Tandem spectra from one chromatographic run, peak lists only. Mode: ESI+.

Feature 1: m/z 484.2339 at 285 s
mz	197.1178	198.1214	196.1115
Intensity	1.00	0.13	0.10

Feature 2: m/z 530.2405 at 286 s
mz	225.1125	197.1180	183.1014	241.1069	196.1108	226.1154	211.0974	184.1008	512.2990	242.0958	213.1078	297.9931	213.1647	446.2586	319.1923	212.0974
Intensity	1.00	0.49	0.32	0.16	0.15	0.14	0.12	0.06	0.06	0.06	0.06	0.05	0.05	0.04	0.04	0.04

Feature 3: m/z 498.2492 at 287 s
mz	211.1338	197.1185	212.1371	211.0982	210.1275
Intensity	1.00	0.15	0.14	0.09	0.08

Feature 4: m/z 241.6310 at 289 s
mz	197.1167	98.0556	198.1209	211.1346	196.1114	106.0729	212.1461	214.1252	172.0461	167.0798	169.0886	168.0820	162.0507	182.0938	166.0786	210.1252	213.1103
Intensity	1.00	0.30	0.18	0.17	0.17	0.13	0.09	0.08	0.08	0.07	0.06	0.06	0.06	0.05	0.04	0.04	0.04

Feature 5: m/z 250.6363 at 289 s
mz	197.1182	98.0547	211.1339	198.1220	106.0702	196.1113	172.0389	212.1383	210.1269	214.1212	166.0756	182.0953
Intensity	1.00	0.32	0.25	0.17	0.16	0.15	0.08	0.07	0.05	0.05	0.05	0.05

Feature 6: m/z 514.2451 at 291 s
mz	225.1131	183.1028	226.1162	224.1058	184.0888
Intensity	1.00	0.25	0.16	0.08	0.05

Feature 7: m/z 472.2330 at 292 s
mz	183.1025	184.1035	159.1173	182.0986	175.1487	131.0881	199.1015	431.2721	185.1075
Intensity	1.00	0.19	0.11	0.09	0.06	0.05	0.05	0.05	0.04

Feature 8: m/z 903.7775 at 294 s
mz	136.0748	864.4008	217.1197	903.7747	625.2908	763.3559	547.2828	865.4011	169.0958	738.3759	456.2079	682.3276	681.8381	676.3213	327.1632	682.8423	738.8815	141.0994	774.8956	575.7496	527.2776	774.3862
Intensity	1.00	0.94	0.91	0.87	0.65	0.58	0.53	0.50	0.49	0.47	0.46	0.46	0.43	0.40	0.39	0.38	0.31	0.31	0.31	0.29	0.28	0.27

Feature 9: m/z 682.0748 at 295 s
mz	622.0276	623.0209	136.0740	540.0042	217.1201	141.0993	131.0803	211.1272	170.1366	438.3303	445.1107	111.0731	207.2483	498.2110	659.5518	270.1096	485.2649	664.2954	159.0743	289.1232	146.0964	355.0317
Intensity	1.00	0.22	0.21	0.10	0.09	0.09	0.07	0.07	0.07	0.07	0.06	0.06	0.06	0.05	0.05	0.05	0.05	0.05	0.05	0.05	0.05	0.05

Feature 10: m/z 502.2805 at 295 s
mz	197.1180	211.1339	502.2804	212.1372	198.1213	196.1124	210.1275	487.2574
Intensity	1.00	0.84	0.58	0.15	0.14	0.13	0.08	0.04

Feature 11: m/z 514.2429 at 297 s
mz	225.1131	184.0868	226.1162	224.1066	211.1339
Intensity	1.00	0.19	0.14	0.10	0.05

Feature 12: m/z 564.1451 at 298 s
mz	564.1450	505.1342	211.0965	506.1304	562.1396	525.3193	446.1138	446.1541	503.1219	173.1359	165.0720	520.1967	488.7527	212.0758	485.3666	562.2864	515.2250	469.7122	267.0693	171.1100	436.9482	562.2239
Intensity	1.00	0.72	0.20	0.18	0.14	0.08	0.06	0.06	0.05	0.05	0.05	0.04	0.04	0.04	0.04	0.04	0.04	0.04	0.04	0.04	0.04	0.04

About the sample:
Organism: Mus musculus
MS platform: impact
Material: caecum tissue
Health: healthy
Extract: methanol-water (1:1)
Method: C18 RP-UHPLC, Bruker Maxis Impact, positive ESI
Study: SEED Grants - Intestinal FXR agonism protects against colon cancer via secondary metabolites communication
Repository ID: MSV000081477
